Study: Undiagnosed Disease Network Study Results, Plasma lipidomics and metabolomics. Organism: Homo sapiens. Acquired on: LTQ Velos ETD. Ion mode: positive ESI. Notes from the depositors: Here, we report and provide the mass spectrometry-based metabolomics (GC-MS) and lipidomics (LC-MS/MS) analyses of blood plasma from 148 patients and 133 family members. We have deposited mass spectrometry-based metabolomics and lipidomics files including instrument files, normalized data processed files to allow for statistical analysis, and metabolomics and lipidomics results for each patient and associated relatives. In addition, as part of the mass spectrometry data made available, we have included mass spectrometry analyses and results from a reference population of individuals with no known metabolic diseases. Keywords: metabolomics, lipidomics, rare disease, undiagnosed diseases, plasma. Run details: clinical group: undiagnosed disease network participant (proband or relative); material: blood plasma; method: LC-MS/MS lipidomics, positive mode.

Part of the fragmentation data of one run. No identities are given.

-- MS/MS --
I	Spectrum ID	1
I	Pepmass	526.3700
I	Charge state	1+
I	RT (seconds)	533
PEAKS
184.0731  999
104.1066  380
185.0766  372
526.3758  245
186.0774  223
105.1100  110
508.3654  103
507.3627  47
343.3106  24

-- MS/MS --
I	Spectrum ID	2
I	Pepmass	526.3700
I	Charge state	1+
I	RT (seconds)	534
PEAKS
507.4411  999
508.3874  355
184.0565  252
185.0448  77

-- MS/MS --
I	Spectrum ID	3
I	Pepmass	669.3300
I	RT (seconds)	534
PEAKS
613.2668  999
669.3277  743
369.1817  613
557.2049  362
313.1189  132
181.0257  52
283.1093  51
195.0416  40
245.0940  24
339.1699  23
383.1970  22

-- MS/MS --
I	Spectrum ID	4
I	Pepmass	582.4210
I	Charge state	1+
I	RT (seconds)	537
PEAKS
283.2624  999
184.0727  388
104.1065  372
524.3690  287
526.1837  141
337.0238  63
394.0910  57
133.0858  46
456.3557  44
194.8623  42
502.8091  41
526.2532  36
437.4700  35
386.0855  30
212.8121  27
194.9700  27

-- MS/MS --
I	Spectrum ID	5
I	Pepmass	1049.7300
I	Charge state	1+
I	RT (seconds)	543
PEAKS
184.0730  999
525.3727  645
104.1066  617
524.3699  437
526.3757  414
185.0766  151
507.3628  123
105.1100  93
508.3631  78
506.3583  77
186.0778  52
124.9998  27
258.1100  22

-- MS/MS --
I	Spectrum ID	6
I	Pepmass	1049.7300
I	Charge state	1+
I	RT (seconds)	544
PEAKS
525.4036  999
526.3631  979
524.3837  907
629.5414  443
628.5690  391
627.4984  220
506.4534  157
546.4619  146
538.4409  132
507.4291  121
990.7570  106
1031.6421  95
527.1991  73
946.4806  66
964.5940  60
1005.7767  59
508.5081  58
1032.7242  57
447.4348  56
547.5091  51
1015.7413  44
540.4214  44
967.9930  42
793.6075  42
487.3472  39
1006.9627  37
575.6057  35
991.5828  34

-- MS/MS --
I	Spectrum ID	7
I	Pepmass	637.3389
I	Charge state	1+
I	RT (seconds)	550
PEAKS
637.3408  999
353.1870  972
581.2863  833
525.2259  203
165.0309  134
525.1627  127
297.1245  117
393.0854  77
241.0621  72
356.2185  34
355.2145  31
337.0229  29
229.0983  25

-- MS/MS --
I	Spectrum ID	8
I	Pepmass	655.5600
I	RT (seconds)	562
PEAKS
638.3069  999
599.2516  582
543.1891  360
375.1823  286
369.1815  145
313.1214  51
374.1886  45
393.1914  36
299.1875  36
637.4099  30
325.1987  27
164.9220  25
557.8674  25
526.1722  25
181.0818  24
312.9947  24
562.9622  24
396.0808  21
112.0219  21

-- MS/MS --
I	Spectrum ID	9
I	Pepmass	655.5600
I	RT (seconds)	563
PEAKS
638.3742  999
599.3183  148
637.6069  71
375.2741  34

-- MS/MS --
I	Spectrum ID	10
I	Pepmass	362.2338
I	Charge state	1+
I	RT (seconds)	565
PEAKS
113.0591  999
99.0440  847
97.0644  686
157.0855  607
201.0764  558
101.0589  496
115.0748  461
123.0796  390
169.0871  382
131.0696  380
299.1437  365
124.9297  314
154.0956  294
320.2645  286
185.8570  275
268.3247  273
245.2325  268
257.1686  259

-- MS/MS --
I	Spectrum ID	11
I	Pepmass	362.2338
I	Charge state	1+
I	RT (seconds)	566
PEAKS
345.2269  999
344.3397  273
327.2382  200
99.0812  185
321.2250  161
302.2635  140
113.0649  103
97.0907  94
156.9784  91
123.0303  81
115.0870  76
305.3018  68
111.0425  64
181.0884  56
232.1935  56
285.2024  55
101.0958  54
299.1868  53
168.9782  53
303.1889  51
317.2110  49
131.1506  49
109.1039  47
215.1973  46
141.0503  42
125.0933  42
304.1890  40
354.1801  38

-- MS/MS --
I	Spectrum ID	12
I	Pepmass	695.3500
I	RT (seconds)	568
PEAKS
635.4920  999
677.4641  875
637.5941  752
659.4502  444
621.5079  372
651.4798  361
535.3171  320
636.8645  316
451.3713  287
565.4272  268
457.3280  261
505.4654  223
364.7640  208
341.2627  202
676.6514  184
335.2788  184
686.2725  171
595.0583  164
597.6324  153
607.4592  151
649.6161  148
417.4911  145
609.7449  144
663.5652  136
383.2654  135
511.4677  134
632.2784  130
479.4530  129

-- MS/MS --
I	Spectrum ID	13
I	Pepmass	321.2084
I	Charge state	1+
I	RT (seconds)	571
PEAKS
303.2374  999
285.3087  135
261.1066  130
195.2010  125
233.1934  114
263.2435  114
293.3524  114
279.2484  110
275.2739  96
123.0903  77
304.3354  73
193.1477  65
147.1646  61
133.1304  58
247.2524  58
163.1063  53
149.0224  50
277.2357  49
151.1252  46
286.2356  46
179.1739  44
156.1986  41
219.0263  39
207.2042  38
257.1649  38
221.2800  36
246.1946  34
191.2251  33

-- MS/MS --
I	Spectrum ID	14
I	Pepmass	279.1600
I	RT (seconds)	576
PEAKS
204.9542  999
261.1369  913
148.9200  321
243.2184  318
219.0819  152
221.0830  128
233.0979  109
223.0774  97
209.2191  89
123.0848  89
137.0387  82
251.1584  79
109.0956  73
191.0429  70
166.9723  68
95.0593  67
181.1252  62
177.1788  57
165.0654  50
195.0897  49
151.1129  49
81.0796  46
237.2007  44
163.0988  39
179.0131  35
135.1245  34
161.0855  30
173.1284  29

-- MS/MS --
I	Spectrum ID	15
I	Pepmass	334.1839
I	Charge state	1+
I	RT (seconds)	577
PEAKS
317.1952  999
170.9816  540
101.0517  534
316.2597  448
112.9539  391
97.0587  387
115.0376  361
149.0153  340
169.0904  319
299.1299  317
109.0470  253
274.2486  222
167.0599  204
99.0706  200
123.0077  182
257.1531  151
141.0892  135
131.0209  133
110.9874  133
156.9705  118
204.1923  111
229.1861  96
177.7802  86
249.2545  81
247.1754  80
155.0896  74
276.1274  73
187.1707  73

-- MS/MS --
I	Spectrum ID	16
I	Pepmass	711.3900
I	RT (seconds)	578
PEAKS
369.1815  999
447.1683  314
653.3345  114
621.3104  51
370.1848  45
597.2713  39

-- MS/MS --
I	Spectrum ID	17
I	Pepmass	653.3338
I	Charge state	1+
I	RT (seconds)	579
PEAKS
369.1817  999
447.1684  324
181.0258  285
653.3373  130
597.2755  82
621.3087  65
267.1503  33
147.1165  32
353.1871  28
541.2025  26
391.1060  21
311.1399  20

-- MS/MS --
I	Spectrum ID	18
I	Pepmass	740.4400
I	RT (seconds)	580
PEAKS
369.1816  999
447.1683  295
184.0730  259
653.3355  77
621.3068  64
309.2767  40
597.2754  31
620.4960  26
181.0254  23

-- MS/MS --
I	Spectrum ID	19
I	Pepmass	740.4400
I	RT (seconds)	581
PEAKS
653.4056  999
369.2030  138
652.7502  113
447.1924  26

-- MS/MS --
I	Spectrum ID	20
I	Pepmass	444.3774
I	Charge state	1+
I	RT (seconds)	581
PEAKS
325.3258  999
300.1479  451
103.0391  397
118.9307  367
124.9227  329

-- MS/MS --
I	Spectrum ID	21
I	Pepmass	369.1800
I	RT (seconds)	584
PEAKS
351.1286  999
181.0236  921
309.1536  712
287.2444  707
243.1616  652
233.2009  618
161.0873  482
135.0519  477
189.1549  400
203.1726  383
257.1949  352
259.2312  350
147.0914  349
229.1385  349
175.0780  324
215.0870  298
247.1638  292
273.3207  285
281.2791  236
149.0702  225
219.1565  198
313.2159  178
217.1697  176
163.1024  176
311.1974  170
123.0002  151
109.0352  147
95.0388  143

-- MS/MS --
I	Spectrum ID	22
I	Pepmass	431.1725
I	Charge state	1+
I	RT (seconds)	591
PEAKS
375.1419  999
160.9877  800
225.0258  385
319.0982  365
335.2097  249
413.2545  177
179.0258  161
311.2906  153
279.1608  60
243.0234  60
255.1101  55
312.3647  45
371.1209  44
357.2224  41
129.0143  35
320.9726  33
215.1002  30
343.1399  30
271.1744  29
414.2264  27
297.3587  24
281.0905  22

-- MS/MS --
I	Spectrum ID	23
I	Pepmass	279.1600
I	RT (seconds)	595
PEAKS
205.0070  999
261.1678  740
148.9561  220
243.1214  201
219.1042  134
221.1454  82
137.0604  75
223.1950  73
233.1120  72
195.1912  67
151.0355  62
251.1194  61
121.1225  52
179.1487  49
209.1745  49
181.0506  46
191.0231  43
237.1305  43
95.0952  41
165.0572  40
163.0719  39
177.2056  32
161.1004  31
173.0253  30
123.0887  26
167.0532  25
154.9955  23
201.0986  22

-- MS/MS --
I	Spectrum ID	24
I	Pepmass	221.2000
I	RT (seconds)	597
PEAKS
203.1958  999
175.1523  308
165.0723  180
161.0764  138
163.0793  125
113.0704  102
179.2227  94
149.1142  90
193.1444  87
137.1299  69
125.0675  68
204.1823  65
109.0825  50
147.0778  46
143.1345  39
123.0829  35
162.0922  28
189.1168  26
148.0119  24

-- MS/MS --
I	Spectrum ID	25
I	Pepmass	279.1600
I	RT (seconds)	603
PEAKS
204.9839  999
261.1373  632
148.9501  231
243.1099  160
219.0785  117
167.0247  101
151.0613  84
233.1447  83
221.1057  81
195.1403  64
109.0706  64
223.1369  59
181.0820  56
123.1105  55
237.1975  49
163.1054  44
191.1316  39
177.1507  37
179.1606  35
161.1208  34
193.0066  31
135.1720  31
251.0263  30
137.0820  30
141.0560  29
139.0082  29
201.1366  29
262.2688  28

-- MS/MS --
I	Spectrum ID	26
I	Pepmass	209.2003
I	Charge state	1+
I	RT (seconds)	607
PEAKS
191.0855  999
167.1240  274
149.0493  233
151.1743  223
163.1176  114
181.1699  111
153.1597  111
173.1272  92
152.1283  88
139.1073  72
123.0464  60
100.1195  55
113.0366  54
192.0991  54
111.0648  52
137.1731  47
135.1663  41
95.0253  39
165.1284  32
145.1776  28
141.0098  22

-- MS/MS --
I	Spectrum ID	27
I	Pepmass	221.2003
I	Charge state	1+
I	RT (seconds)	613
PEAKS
203.1440  999
175.1616  231
177.0965  214
161.0273  195
163.0457  92
179.1090  84
204.0421  74
133.0437  68
147.0578  56
189.1259  56
165.1631  54
137.0834  51
151.0757  49
149.0879  48
193.0893  48
123.1216  47
119.1197  35
113.1015  33
162.1944  26
159.1893  25
185.1725  25
95.1018  24
121.1510  20

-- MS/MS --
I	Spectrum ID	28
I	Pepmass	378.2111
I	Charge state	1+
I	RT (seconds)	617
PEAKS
114.0634  999
360.2050  679
361.1630  562
165.0932  379
157.0582  184
113.0846  180
115.0374  175
318.2159  168
248.2456  144
99.0961  141
293.1902  127
343.2313  113
97.0408  96
111.0333  95
251.2488  93
123.0476  92
101.1090  87
342.3147  75
140.9806  65
95.1165  63
320.1534  55
155.1151  54
234.1982  54
319.1931  53
369.2584  52
229.0759  50
84.9826  49
142.0834  47

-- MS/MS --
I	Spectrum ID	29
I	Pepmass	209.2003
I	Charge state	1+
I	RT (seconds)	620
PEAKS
191.1079  999
167.0128  397
163.0425  185
149.1006  175
151.1555  145
153.1369  102
135.1223  84
181.1520  83
113.1480  76
177.0447  71
121.1235  69
192.1426  56
165.1202  52
124.0724  47
123.0770  43
138.0815  37
111.0532  32
95.0330  30
173.1077  29
107.1322  29
133.1178  25

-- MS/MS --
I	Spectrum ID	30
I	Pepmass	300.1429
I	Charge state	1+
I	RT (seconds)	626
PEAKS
283.2516  999
282.2809  379
264.2584  106
241.1382  62
123.0855  57
236.2670  56
265.2625  54
226.1205  40
193.1190  38
255.1992  36
254.2765  35
170.1064  31
257.2532  26
160.1744  25
177.1021  25
240.0798  24
252.2581  23
223.2460  21
176.1004  21
